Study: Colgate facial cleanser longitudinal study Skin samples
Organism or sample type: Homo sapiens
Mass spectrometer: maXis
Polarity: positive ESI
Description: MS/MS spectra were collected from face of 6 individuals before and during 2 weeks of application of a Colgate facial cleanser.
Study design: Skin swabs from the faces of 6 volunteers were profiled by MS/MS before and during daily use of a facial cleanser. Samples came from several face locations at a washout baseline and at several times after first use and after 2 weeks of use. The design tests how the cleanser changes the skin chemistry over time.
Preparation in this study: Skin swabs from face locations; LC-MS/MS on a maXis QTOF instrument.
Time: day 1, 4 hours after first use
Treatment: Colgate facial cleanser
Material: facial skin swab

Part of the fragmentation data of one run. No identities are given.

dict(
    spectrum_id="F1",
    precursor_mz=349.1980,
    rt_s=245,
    mz_array=[81.069, 139.110, 155.110, 156.069, 159.104, 165.083, 167.103, 169.098, 181.047, 187.108, 193.109, 193.155, 197.054, 218.160, 238.126, 243.076, 251.120, 261.161, 265.127, 286.194, 287.143, 293.140, 297.183, 313.124, 329.166, 333.205, 347.180, 349.196],
    intensity_array=[40, 42, 43, 29, 46, 35, 46, 57, 42, 64, 42, 29, 35, 46, 57, 31, 33, 48, 35, 31, 32, 45, 35, 33, 31, 36, 41, 999]
)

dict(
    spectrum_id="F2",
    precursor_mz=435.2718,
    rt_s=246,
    mz_array=[101.096, 131.084, 133.103, 171.096, 173.092, 177.088, 185.121, 189.055, 199.093, 209.078, 213.116, 215.128, 229.136, 257.189, 290.194, 292.194, 293.204, 319.146, 335.185, 352.118, 401.222, 417.253, 419.222, 427.236, 433.182, 433.214, 433.260, 435.270],
    intensity_array=[32, 38, 37, 24, 56, 25, 30, 31, 30, 27, 42, 50, 27, 24, 33, 29, 25, 56, 45, 26, 50, 26, 27, 36, 27, 36, 68, 999]
)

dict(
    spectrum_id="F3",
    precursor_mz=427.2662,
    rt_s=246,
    mz_array=[93.073, 95.050, 99.081, 121.063, 133.090, 156.098, 167.101, 179.106, 181.121, 189.161, 191.076, 203.136, 215.128, 217.132, 233.178, 235.095, 259.130, 295.192, 303.186, 309.204, 311.225, 368.185, 375.248, 380.230, 389.217, 391.201, 425.295, 427.268],
    intensity_array=[409, 352, 375, 783, 409, 380, 653, 352, 511, 483, 358, 426, 743, 386, 323, 426, 341, 534, 431, 358, 335, 375, 341, 454, 363, 341, 352, 999]
)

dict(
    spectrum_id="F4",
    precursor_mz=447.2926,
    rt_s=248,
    mz_array=[85.026, 104.068, 116.076, 127.074, 127.112, 149.131, 163.081, 184.077, 193.086, 197.119, 208.095, 215.132, 229.184, 253.123, 265.148, 275.130, 281.021, 343.206, 349.212, 372.249, 391.236, 393.258, 399.096, 409.252, 411.231, 411.271, 431.297, 445.225],
    intensity_array=[402, 477, 540, 431, 500, 402, 574, 425, 517, 453, 367, 453, 390, 390, 396, 396, 402, 419, 408, 379, 390, 626, 367, 436, 373, 999, 453, 637]
)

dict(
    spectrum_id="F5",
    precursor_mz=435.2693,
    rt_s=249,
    mz_array=[95.047, 107.088, 123.041, 143.103, 155.105, 163.073, 167.072, 194.089, 202.065, 209.074, 222.122, 235.100, 253.172, 255.058, 261.173, 285.155, 289.182, 293.213, 312.104, 319.147, 338.247, 349.198, 359.271, 377.185, 399.231, 417.253, 433.245, 435.269],
    intensity_array=[25, 27, 26, 27, 28, 32, 25, 30, 25, 67, 22, 25, 23, 20, 20, 24, 32, 21, 20, 65, 26, 25, 25, 31, 24, 30, 74, 999]
)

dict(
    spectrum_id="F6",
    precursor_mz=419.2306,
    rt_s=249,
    mz_array=[85.065, 97.064, 99.077, 103.040, 109.100, 137.055, 149.058, 153.091, 167.068, 173.121, 181.059, 182.058, 187.099, 191.069, 192.071, 193.045, 193.088, 209.083, 213.117, 237.076, 261.105, 262.110, 264.094, 265.077, 299.118, 315.093, 417.167, 417.252],
    intensity_array=[284, 367, 288, 262, 327, 419, 284, 436, 999, 327, 310, 275, 297, 733, 305, 275, 423, 340, 371, 292, 327, 436, 266, 297, 297, 371, 284, 275]
)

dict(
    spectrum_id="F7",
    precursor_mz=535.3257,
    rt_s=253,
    mz_array=[89.059, 111.120, 115.040, 117.093, 121.094, 143.109, 147.049, 200.141, 215.127, 221.159, 239.130, 255.205, 257.191, 263.149, 268.066, 293.089, 295.101, 349.201, 419.244, 433.251, 462.246, 501.286, 501.317, 516.305, 519.332, 532.294, 533.304, 535.323],
    intensity_array=[96, 66, 62, 62, 63, 81, 62, 74, 63, 70, 67, 79, 72, 71, 70, 76, 72, 69, 93, 67, 67, 69, 85, 84, 112, 72, 366, 999]
)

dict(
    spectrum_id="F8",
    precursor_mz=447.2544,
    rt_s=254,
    mz_array=[85.063, 100.082, 123.116, 133.097, 159.096, 165.050, 173.138, 209.119, 209.156, 214.110, 215.122, 222.152, 237.186, 251.158, 255.043, 257.142, 283.177, 331.151, 333.161, 351.187, 375.197, 393.235, 399.206, 410.260, 429.226, 445.220, 445.271, 447.257],
    intensity_array=[72, 50, 72, 42, 44, 44, 41, 51, 40, 43, 44, 46, 40, 44, 43, 48, 41, 59, 84, 56, 47, 52, 47, 40, 66, 57, 50, 999]
)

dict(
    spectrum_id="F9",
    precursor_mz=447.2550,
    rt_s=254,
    mz_array=[89.059, 95.048, 106.074, 125.095, 137.057, 155.109, 161.096, 185.092, 187.108, 189.168, 204.080, 207.101, 217.123, 219.082, 227.098, 227.126, 254.215, 314.060, 315.084, 334.198, 391.208, 393.256, 427.285, 429.268, 431.239, 444.310, 445.234, 447.255],
    intensity_array=[48, 52, 45, 78, 51, 60, 49, 44, 40, 45, 44, 42, 58, 41, 51, 52, 41, 39, 52, 58, 41, 82, 62, 61, 75, 44, 126, 999]
)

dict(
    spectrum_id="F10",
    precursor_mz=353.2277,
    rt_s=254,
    mz_array=[99.039, 125.098, 127.075, 135.076, 137.062, 137.098, 143.123, 152.081, 166.059, 167.071, 173.131, 179.140, 183.097, 183.135, 187.108, 197.120, 198.117, 199.135, 220.141, 224.088, 289.129, 293.162, 307.144, 317.213, 337.241, 351.213, 351.254, 353.224],
    intensity_array=[150, 153, 280, 176, 202, 150, 162, 222, 182, 150, 191, 228, 156, 228, 153, 217, 248, 188, 173, 162, 150, 147, 153, 159, 237, 892, 199, 999]
)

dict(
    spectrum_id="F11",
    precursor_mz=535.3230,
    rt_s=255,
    mz_array=[89.057, 99.040, 122.074, 163.108, 178.112, 183.101, 187.151, 191.118, 207.099, 221.070, 245.129, 251.127, 265.162, 302.168, 335.183, 340.118, 350.175, 419.238, 466.171, 489.256, 497.293, 498.359, 517.341, 519.333, 532.294, 533.277, 533.309, 535.321],
    intensity_array=[69, 61, 56, 62, 59, 57, 71, 65, 56, 69, 54, 66, 56, 56, 76, 61, 62, 86, 65, 58, 61, 54, 107, 134, 54, 220, 210, 999]
)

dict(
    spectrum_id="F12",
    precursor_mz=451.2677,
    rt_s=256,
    mz_array=[95.049, 108.051, 109.063, 125.056, 139.046, 162.094, 163.085, 175.066, 183.100, 193.080, 195.132, 218.163, 225.108, 226.115, 233.082, 235.133, 235.170, 245.134, 261.101, 292.141, 309.126, 309.164, 333.160, 393.229, 397.292, 431.288, 449.258, 451.270],
    intensity_array=[64, 70, 67, 63, 61, 54, 61, 69, 86, 60, 65, 61, 67, 62, 63, 61, 68, 87, 61, 86, 56, 73, 65, 54, 66, 72, 402, 999]
)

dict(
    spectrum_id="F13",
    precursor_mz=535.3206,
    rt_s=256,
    mz_array=[113.060, 133.082, 155.071, 163.080, 189.083, 191.072, 193.080, 211.134, 233.150, 249.151, 254.141, 267.121, 277.132, 278.091, 309.125, 309.168, 335.178, 339.148, 340.134, 393.210, 403.210, 407.146, 419.253, 477.270, 518.328, 519.333, 533.308, 535.321],
    intensity_array=[89, 94, 94, 184, 86, 156, 108, 102, 152, 126, 91, 94, 111, 109, 98, 129, 89, 90, 121, 141, 89, 113, 147, 114, 145, 108, 770, 999]
)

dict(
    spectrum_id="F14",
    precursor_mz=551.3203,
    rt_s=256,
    mz_array=[101.061, 118.081, 133.087, 139.078, 166.939, 173.128, 178.119, 184.074, 189.134, 207.099, 237.091, 237.146, 251.124, 289.188, 293.149, 297.157, 313.164, 335.184, 393.183, 431.156, 431.262, 433.231, 517.272, 520.253, 533.283, 534.317, 549.307, 551.320],
    intensity_array=[151, 196, 169, 158, 158, 155, 178, 257, 182, 243, 153, 171, 171, 155, 234, 153, 178, 340, 196, 198, 164, 153, 166, 171, 209, 209, 999, 772]
)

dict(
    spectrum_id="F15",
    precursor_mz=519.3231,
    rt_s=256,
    mz_array=[125.093, 129.071, 132.102, 133.086, 147.069, 161.060, 163.144, 199.099, 217.120, 223.136, 229.122, 234.146, 237.143, 251.124, 265.100, 276.143, 291.191, 307.194, 313.104, 320.114, 347.162, 473.262, 483.263, 500.206, 517.231, 517.275, 517.311, 519.328],
    intensity_array=[228, 193, 119, 139, 122, 148, 137, 191, 135, 143, 178, 130, 200, 350, 128, 128, 191, 152, 124, 150, 165, 150, 191, 148, 217, 243, 528, 999]
)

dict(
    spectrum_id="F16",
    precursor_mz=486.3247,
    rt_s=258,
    mz_array=[97.101, 105.069, 123.037, 149.093, 163.073, 175.071, 185.115, 189.120, 191.143, 199.101, 227.122, 237.130, 245.138, 249.162, 251.120, 261.040, 262.105, 273.148, 283.151, 295.106, 301.158, 301.206, 340.138, 351.212, 433.249, 467.280, 469.305, 486.320],
    intensity_array=[340, 267, 267, 362, 238, 256, 293, 391, 435, 238, 348, 322, 516, 249, 263, 384, 282, 263, 457, 238, 267, 274, 241, 402, 274, 252, 391, 999]
)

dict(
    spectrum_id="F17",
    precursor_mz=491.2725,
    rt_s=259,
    mz_array=[136.083, 137.058, 164.078, 172.114, 187.118, 191.069, 217.082, 227.127, 229.145, 233.120, 235.118, 239.120, 251.137, 266.140, 273.085, 277.145, 284.160, 289.173, 301.167, 306.139, 309.132, 317.182, 319.196, 335.183, 398.298, 459.270, 473.298, 489.242],
    intensity_array=[518, 518, 546, 489, 474, 762, 474, 812, 496, 999, 863, 489, 589, 625, 481, 805, 575, 855, 575, 532, 518, 769, 518, 625, 568, 948, 639, 733]
)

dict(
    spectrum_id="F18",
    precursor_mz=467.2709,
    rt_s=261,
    mz_array=[93.047, 125.096, 133.081, 140.053, 166.089, 167.108, 169.123, 174.074, 181.077, 191.105, 201.160, 205.132, 224.127, 233.122, 249.109, 251.123, 251.157, 260.162, 265.139, 295.224, 383.319, 421.297, 429.264, 449.263, 452.306, 464.319, 465.248, 467.276],
    intensity_array=[52, 57, 69, 62, 64, 85, 70, 78, 55, 73, 53, 59, 57, 59, 110, 65, 52, 65, 55, 83, 53, 60, 67, 54, 61, 61, 257, 999]
)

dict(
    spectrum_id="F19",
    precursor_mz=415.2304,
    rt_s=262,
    mz_array=[93.070, 96.053, 97.101, 109.101, 125.095, 133.102, 153.093, 159.084, 164.113, 167.075, 168.074, 179.118, 189.129, 191.072, 191.116, 192.108, 198.098, 225.113, 230.098, 235.076, 238.085, 251.195, 259.131, 295.163, 349.112, 369.252, 371.164, 415.230],
    intensity_array=[140, 108, 140, 115, 144, 124, 117, 111, 133, 221, 113, 135, 117, 172, 155, 110, 126, 131, 129, 104, 129, 133, 115, 106, 113, 122, 108, 999]
)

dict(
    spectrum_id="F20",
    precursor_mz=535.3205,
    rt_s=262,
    mz_array=[99.044, 131.070, 131.114, 147.083, 193.114, 207.099, 249.146, 251.122, 261.154, 264.116, 267.116, 291.122, 309.171, 333.166, 335.226, 353.220, 393.228, 411.267, 481.266, 497.291, 514.254, 515.264, 519.330, 520.344, 533.219, 533.268, 533.302, 535.320],
    intensity_array=[80, 86, 71, 80, 75, 99, 89, 75, 73, 70, 96, 73, 73, 87, 70, 77, 85, 77, 80, 150, 75, 113, 71, 117, 83, 280, 577, 999]
)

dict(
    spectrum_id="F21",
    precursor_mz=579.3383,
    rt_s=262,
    mz_array=[92.056, 133.082, 144.112, 145.106, 153.127, 197.120, 219.071, 235.158, 265.147, 277.090, 278.147, 283.150, 325.079, 351.222, 366.206, 377.227, 387.267, 401.202, 420.236, 463.268, 465.334, 545.376, 547.289, 563.291, 576.306, 577.262, 577.332, 579.339],
    intensity_array=[45, 49, 40, 38, 35, 49, 38, 39, 52, 49, 35, 53, 42, 38, 41, 42, 36, 35, 43, 45, 43, 49, 35, 47, 35, 35, 98, 999]
)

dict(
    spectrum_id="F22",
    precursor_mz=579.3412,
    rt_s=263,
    mz_array=[93.069, 97.063, 117.050, 117.071, 124.082, 133.085, 143.105, 152.116, 177.116, 215.139, 255.133, 277.125, 279.157, 289.136, 327.190, 337.094, 353.163, 358.137, 359.240, 399.212, 403.250, 420.255, 463.261, 563.363, 576.280, 576.341, 577.330, 579.338],
    intensity_array=[63, 54, 54, 54, 86, 260, 51, 51, 102, 80, 51, 58, 60, 84, 57, 61, 76, 58, 52, 53, 67, 54, 54, 52, 66, 128, 339, 999]
)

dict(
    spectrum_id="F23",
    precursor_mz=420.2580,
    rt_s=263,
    mz_array=[97.063, 125.092, 132.055, 151.113, 157.102, 161.101, 167.086, 185.114, 188.070, 205.089, 216.149, 218.091, 227.124, 236.119, 245.101, 246.150, 261.112, 291.183, 295.121, 295.164, 324.185, 341.241, 363.184, 379.135, 383.245, 401.259, 403.275, 417.235],
    intensity_array=[529, 495, 613, 495, 454, 487, 437, 856, 445, 462, 538, 579, 504, 445, 470, 445, 437, 521, 563, 504, 445, 563, 621, 437, 630, 999, 479, 781]
)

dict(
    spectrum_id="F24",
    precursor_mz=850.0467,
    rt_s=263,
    mz_array=[133.089, 133.110, 161.094, 167.095, 179.104, 200.135, 207.063, 225.933, 227.059, 245.935, 254.968, 261.184, 288.088, 293.165, 337.091, 348.971, 399.143, 407.234, 451.947, 456.794, 528.314, 563.972, 675.968, 741.414, 808.005, 809.001, 846.458, 847.375],
    intensity_array=[81, 83, 81, 75, 99, 80, 101, 76, 133, 99, 96, 78, 78, 75, 77, 74, 74, 75, 95, 91, 77, 132, 166, 76, 999, 152, 91, 100]
)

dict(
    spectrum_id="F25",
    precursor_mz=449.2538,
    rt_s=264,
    mz_array=[83.051, 95.047, 96.086, 121.037, 137.065, 139.058, 159.082, 165.088, 183.114, 193.081, 210.122, 211.177, 233.083, 247.139, 251.123, 267.139, 282.082, 283.195, 306.155, 317.167, 330.270, 332.170, 335.190, 343.223, 368.131, 447.247, 447.304, 449.256],
    intensity_array=[121, 170, 106, 112, 145, 112, 117, 124, 110, 112, 121, 201, 112, 123, 230, 139, 106, 130, 115, 113, 115, 123, 141, 104, 135, 419, 379, 999]
)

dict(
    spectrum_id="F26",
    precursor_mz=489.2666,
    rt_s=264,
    mz_array=[93.070, 151.033, 166.080, 173.126, 189.097, 193.122, 207.120, 214.137, 216.129, 227.128, 241.107, 245.139, 275.170, 275.205, 282.128, 295.203, 297.243, 318.223, 329.232, 339.067, 351.175, 371.202, 453.254, 459.293, 471.263, 485.050, 487.262, 487.296],
    intensity_array=[701, 701, 526, 517, 929, 578, 806, 631, 561, 614, 491, 666, 587, 675, 552, 500, 692, 535, 578, 500, 517, 491, 999, 500, 745, 526, 587, 526]
)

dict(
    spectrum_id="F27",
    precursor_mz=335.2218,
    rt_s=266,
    mz_array=[85.067, 123.084, 135.120, 146.117, 159.116, 167.069, 175.113, 175.157, 189.110, 191.000, 207.174, 209.116, 214.087, 249.116, 261.186, 274.183, 275.172, 291.194, 297.239, 318.225, 333.206, 333.241, 335.223],
    intensity_array=[285, 415, 290, 198, 212, 406, 343, 265, 294, 217, 97, 294, 333, 53, 179, 256, 159, 246, 323, 159, 280, 203, 999]
)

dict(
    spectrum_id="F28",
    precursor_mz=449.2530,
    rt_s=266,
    mz_array=[101.060, 109.101, 125.056, 143.106, 159.116, 160.100, 163.108, 163.151, 165.096, 182.113, 205.120, 209.103, 229.049, 235.114, 243.132, 247.216, 251.128, 276.155, 328.108, 333.208, 347.150, 390.223, 429.238, 429.307, 431.250, 433.252, 447.263, 449.251],
    intensity_array=[54, 63, 60, 57, 76, 64, 78, 55, 65, 63, 56, 68, 53, 61, 60, 77, 102, 56, 67, 55, 54, 61, 74, 69, 79, 71, 173, 999]
)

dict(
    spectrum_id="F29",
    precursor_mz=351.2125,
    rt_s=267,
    mz_array=[93.066, 94.062, 119.086, 121.036, 137.071, 137.127, 138.063, 155.134, 163.147, 173.122, 183.101, 219.132, 227.013, 235.130, 235.155, 240.095, 249.216, 251.121, 253.105, 253.128, 291.160, 316.229, 331.230, 332.260, 333.180, 333.230, 335.208, 349.198],
    intensity_array=[276, 281, 366, 110, 256, 161, 361, 236, 251, 261, 432, 181, 236, 341, 276, 141, 146, 366, 110, 171, 391, 146, 201, 146, 416, 336, 181, 999]
)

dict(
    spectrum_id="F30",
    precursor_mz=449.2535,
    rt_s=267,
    mz_array=[93.068, 98.065, 121.099, 128.077, 131.087, 139.050, 146.079, 151.112, 162.062, 177.111, 179.102, 181.081, 187.073, 190.112, 245.133, 250.163, 275.129, 294.223, 307.140, 324.250, 349.193, 351.205, 404.295, 429.232, 431.264, 433.250, 447.245, 449.260],
    intensity_array=[104, 53, 54, 86, 53, 83, 63, 51, 56, 53, 64, 50, 53, 58, 55, 50, 46, 56, 82, 47, 54, 65, 50, 47, 65, 47, 134, 999]
)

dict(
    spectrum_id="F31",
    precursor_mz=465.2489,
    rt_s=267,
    mz_array=[93.067, 121.062, 145.098, 155.107, 162.096, 169.129, 186.133, 189.090, 193.104, 205.132, 223.128, 249.107, 251.130, 252.143, 300.140, 307.156, 309.166, 331.135, 335.183, 427.278, 428.297, 445.283, 447.245, 448.261, 449.246, 463.228, 463.263, 465.252],
    intensity_array=[155, 151, 157, 145, 123, 137, 125, 127, 135, 226, 141, 121, 258, 161, 192, 131, 309, 153, 192, 143, 172, 169, 248, 123, 139, 240, 335, 999]
)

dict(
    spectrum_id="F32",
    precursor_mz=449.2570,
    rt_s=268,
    mz_array=[99.078, 102.073, 139.036, 161.058, 162.079, 163.073, 215.113, 219.112, 221.108, 225.113, 233.163, 249.140, 249.169, 293.177, 307.155, 345.191, 355.257, 406.223, 412.295, 418.277, 419.274, 431.246, 432.258, 433.267, 434.286, 447.258, 447.288, 449.253],
    intensity_array=[65, 121, 84, 70, 72, 70, 83, 83, 74, 101, 118, 70, 67, 68, 85, 64, 73, 66, 107, 103, 65, 76, 80, 129, 73, 166, 111, 999]
)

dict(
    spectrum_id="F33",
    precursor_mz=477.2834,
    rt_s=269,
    mz_array=[93.067, 101.058, 111.084, 133.096, 143.109, 162.062, 163.115, 165.013, 167.106, 173.133, 193.084, 205.127, 209.117, 217.156, 227.131, 245.136, 251.204, 253.137, 257.135, 303.193, 305.138, 309.208, 337.168, 444.266, 459.262, 475.196, 475.267, 477.280],
    intensity_array=[352, 171, 153, 300, 156, 192, 192, 142, 262, 336, 144, 207, 192, 183, 183, 151, 221, 165, 169, 144, 185, 201, 160, 176, 237, 167, 695, 999]
)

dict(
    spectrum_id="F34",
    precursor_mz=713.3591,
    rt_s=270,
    mz_array=[89.026, 89.058, 125.099, 133.088, 135.027, 168.109, 175.044, 177.048, 183.118, 184.078, 238.156, 253.068, 255.229, 261.062, 262.059, 273.242, 279.072, 307.101, 405.104, 423.115, 424.123, 441.123, 442.124, 481.301, 501.223, 711.381, 711.418, 713.366],
    intensity_array=[87, 78, 76, 69, 210, 63, 71, 60, 60, 65, 59, 85, 107, 999, 71, 73, 80, 68, 184, 319, 77, 330, 79, 67, 58, 70, 76, 66]
)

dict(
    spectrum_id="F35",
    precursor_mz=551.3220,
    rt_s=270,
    mz_array=[133.085, 147.043, 177.105, 179.110, 187.107, 194.096, 222.109, 223.134, 237.084, 249.143, 250.158, 265.102, 265.146, 284.097, 291.218, 297.239, 311.184, 347.222, 357.202, 413.255, 436.065, 499.299, 531.302, 548.340, 549.227, 549.287, 549.318, 549.381],
    intensity_array=[234, 181, 160, 208, 181, 189, 202, 173, 173, 170, 322, 189, 434, 216, 181, 165, 210, 165, 181, 165, 200, 213, 197, 178, 186, 922, 999, 397]
)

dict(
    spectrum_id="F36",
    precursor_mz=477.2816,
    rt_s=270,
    mz_array=[85.065, 101.060, 122.032, 123.113, 133.086, 139.052, 153.054, 159.123, 161.131, 162.137, 193.120, 215.131, 221.154, 225.179, 229.143, 237.217, 240.165, 265.137, 267.165, 277.142, 303.164, 340.227, 403.253, 405.186, 413.214, 441.230, 461.341, 475.269],
    intensity_array=[145, 131, 124, 129, 143, 141, 126, 141, 114, 112, 129, 183, 141, 127, 152, 146, 135, 223, 162, 116, 150, 129, 141, 122, 129, 146, 120, 999]
)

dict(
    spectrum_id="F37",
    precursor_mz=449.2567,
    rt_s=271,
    mz_array=[85.064, 94.035, 128.116, 153.089, 164.111, 167.102, 170.118, 171.101, 181.085, 184.104, 203.139, 207.137, 211.137, 231.059, 242.141, 245.142, 259.155, 260.169, 280.190, 389.274, 393.233, 411.241, 429.242, 431.248, 433.283, 447.230, 447.272, 449.258],
    intensity_array=[73, 63, 61, 65, 98, 81, 69, 61, 92, 63, 65, 64, 62, 65, 213, 137, 186, 84, 80, 63, 62, 100, 78, 106, 126, 138, 148, 999]
)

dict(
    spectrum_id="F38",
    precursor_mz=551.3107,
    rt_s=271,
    mz_array=[133.087, 167.067, 179.100, 203.144, 235.812, 243.128, 249.109, 251.136, 273.156, 284.183, 290.209, 303.156, 307.151, 307.187, 331.191, 335.180, 336.189, 351.165, 409.215, 433.216, 434.227, 435.243, 436.297, 533.309, 548.283, 548.327, 549.307, 549.374],
    intensity_array=[220, 274, 183, 183, 282, 226, 338, 352, 261, 220, 239, 188, 196, 293, 242, 462, 250, 271, 236, 201, 204, 432, 217, 199, 209, 234, 999, 502]
)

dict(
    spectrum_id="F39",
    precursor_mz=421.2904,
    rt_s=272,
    mz_array=[83.048, 99.044, 133.085, 135.079, 144.105, 149.100, 150.041, 168.065, 183.136, 196.111, 228.131, 231.147, 235.094, 235.178, 247.166, 264.073, 269.130, 277.147, 285.196, 293.138, 315.198, 333.203, 361.225, 362.205, 403.283, 419.238, 419.273, 421.292],
    intensity_array=[50, 31, 40, 41, 34, 56, 32, 32, 33, 66, 31, 36, 32, 34, 29, 29, 41, 43, 39, 35, 33, 39, 31, 29, 85, 215, 142, 999]
)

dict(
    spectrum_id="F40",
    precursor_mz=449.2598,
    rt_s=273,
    mz_array=[99.039, 124.084, 125.062, 129.069, 155.143, 166.085, 167.069, 181.128, 190.090, 203.131, 213.147, 249.142, 259.160, 265.228, 336.209, 352.183, 377.274, 397.260, 412.233, 415.216, 429.245, 431.244, 431.279, 432.250, 433.269, 447.238, 447.270, 449.254],
    intensity_array=[67, 90, 90, 65, 63, 76, 85, 76, 69, 108, 80, 67, 87, 69, 64, 64, 71, 71, 82, 78, 115, 203, 79, 81, 119, 150, 147, 999]
)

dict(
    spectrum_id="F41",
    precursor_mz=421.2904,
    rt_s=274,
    mz_array=[111.119, 125.057, 151.070, 171.098, 174.147, 183.130, 193.155, 217.077, 217.142, 240.234, 241.203, 275.206, 295.188, 297.123, 319.156, 328.277, 334.166, 359.206, 361.222, 364.223, 402.256, 403.281, 404.293, 407.250, 419.195, 419.242, 419.275, 421.289],
    intensity_array=[65, 54, 51, 52, 51, 49, 50, 49, 51, 243, 69, 77, 58, 57, 62, 44, 49, 63, 73, 49, 44, 126, 59, 45, 87, 162, 190, 999]
)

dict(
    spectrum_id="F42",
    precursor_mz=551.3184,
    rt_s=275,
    mz_array=[85.040, 108.090, 115.959, 177.105, 184.057, 203.107, 217.110, 223.136, 233.125, 250.115, 251.121, 265.142, 285.128, 292.166, 293.166, 295.147, 315.214, 323.188, 328.177, 333.172, 345.174, 359.243, 397.184, 535.332, 548.332, 549.300, 549.379, 551.322],
    intensity_array=[136, 140, 145, 180, 129, 132, 132, 138, 138, 140, 202, 125, 147, 186, 142, 125, 149, 142, 131, 166, 160, 136, 129, 156, 166, 666, 758, 999]
)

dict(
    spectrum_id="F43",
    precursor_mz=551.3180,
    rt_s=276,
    mz_array=[114.098, 121.043, 121.104, 155.110, 163.116, 184.072, 189.091, 209.112, 217.107, 249.186, 278.131, 279.157, 282.127, 291.153, 307.139, 309.172, 327.213, 335.180, 349.158, 349.195, 363.223, 449.252, 517.299, 546.239, 548.276, 549.298, 549.376, 551.315],
    intensity_array=[255, 145, 164, 143, 166, 141, 162, 143, 147, 154, 149, 331, 138, 141, 182, 192, 180, 597, 158, 229, 216, 141, 156, 143, 147, 787, 404, 999]
)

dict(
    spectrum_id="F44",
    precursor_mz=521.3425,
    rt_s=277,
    mz_array=[119.086, 167.144, 168.111, 177.110, 203.144, 205.124, 236.132, 250.141, 287.246, 297.024, 297.140, 301.185, 305.217, 331.226, 363.212, 371.227, 385.216, 400.216, 413.292, 501.302, 502.311, 503.227, 503.338, 504.332, 505.363, 518.315, 519.330, 521.342],
    intensity_array=[68, 65, 66, 69, 70, 60, 59, 83, 70, 61, 70, 71, 73, 137, 82, 60, 64, 77, 82, 64, 89, 59, 128, 60, 65, 111, 393, 999]
)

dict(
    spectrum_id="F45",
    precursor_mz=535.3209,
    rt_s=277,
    mz_array=[120.094, 131.047, 143.067, 151.037, 151.073, 174.107, 184.071, 191.065, 215.111, 223.151, 235.131, 267.163, 309.163, 316.191, 365.275, 383.191, 393.214, 395.241, 417.216, 436.190, 477.287, 497.304, 518.327, 519.317, 520.328, 533.258, 533.305, 535.326],
    intensity_array=[111, 113, 125, 127, 123, 144, 999, 121, 129, 187, 158, 139, 140, 146, 113, 119, 123, 187, 209, 142, 162, 146, 595, 209, 127, 240, 601, 942]
)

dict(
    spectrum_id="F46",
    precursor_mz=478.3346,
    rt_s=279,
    mz_array=[99.044, 109.100, 120.078, 151.072, 161.096, 169.046, 173.094, 179.062, 191.101, 193.120, 195.098, 199.145, 201.090, 211.099, 240.237, 242.242, 251.162, 253.151, 260.082, 280.262, 289.137, 295.223, 351.144, 443.277, 443.316, 459.257, 459.291, 476.311],
    intensity_array=[431, 555, 470, 398, 457, 405, 418, 379, 398, 503, 444, 418, 398, 379, 516, 398, 496, 405, 372, 914, 451, 529, 431, 405, 392, 757, 379, 999]
)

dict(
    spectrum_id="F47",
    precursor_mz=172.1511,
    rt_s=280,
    mz_array=[128.101, 140.103, 168.140],
    intensity_array=[999, 940, 548]
)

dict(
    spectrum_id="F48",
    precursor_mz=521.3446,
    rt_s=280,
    mz_array=[99.081, 109.064, 109.099, 123.042, 134.108, 143.110, 179.077, 189.110, 193.116, 201.124, 221.137, 245.140, 251.122, 253.150, 259.127, 267.174, 276.165, 307.172, 363.229, 375.211, 403.254, 420.115, 441.293, 503.331, 505.324, 518.289, 519.327, 521.343],
    intensity_array=[97, 76, 71, 69, 69, 88, 103, 62, 59, 97, 61, 81, 125, 64, 67, 59, 59, 64, 74, 61, 64, 95, 102, 83, 99, 85, 999, 950]
)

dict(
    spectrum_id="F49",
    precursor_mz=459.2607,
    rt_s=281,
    mz_array=[84.081, 95.053, 97.097, 99.042, 103.039, 127.075, 149.091, 157.096, 183.100, 193.171, 205.122, 227.128, 233.084, 235.095, 245.111, 245.144, 253.074, 268.161, 269.142, 271.152, 403.145, 404.292, 441.251, 441.301, 442.272, 443.325, 457.268, 459.266],
    intensity_array=[327, 268, 260, 424, 237, 257, 330, 257, 482, 385, 315, 319, 400, 354, 257, 288, 291, 280, 260, 435, 245, 334, 334, 260, 327, 342, 742, 999]
)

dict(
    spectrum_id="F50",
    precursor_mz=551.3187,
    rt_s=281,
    mz_array=[109.102, 139.110, 167.064, 172.123, 173.131, 177.123, 187.123, 229.155, 249.112, 251.131, 263.087, 267.157, 296.202, 309.174, 325.106, 333.173, 335.178, 349.199, 379.287, 446.252, 474.305, 531.358, 548.306, 549.213, 549.264, 549.307, 549.381, 551.324],
    intensity_array=[139, 150, 135, 115, 121, 168, 135, 166, 150, 320, 119, 170, 128, 205, 117, 155, 363, 221, 117, 122, 131, 124, 188, 119, 303, 999, 378, 904]
)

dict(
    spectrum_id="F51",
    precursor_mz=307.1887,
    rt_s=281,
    mz_array=[99.044, 113.063, 119.045, 122.103, 143.067, 159.083, 161.128, 165.123, 183.094, 183.113, 189.113, 197.155, 207.138, 223.151, 227.173, 245.046, 253.091, 257.138, 273.178, 278.206, 287.204, 291.187, 291.230, 305.148],
    intensity_array=[855, 999, 670, 736, 723, 933, 447, 683, 381, 841, 552, 434, 696, 893, 539, 552, 315, 631, 657, 670, 670, 775, 815, 263]
)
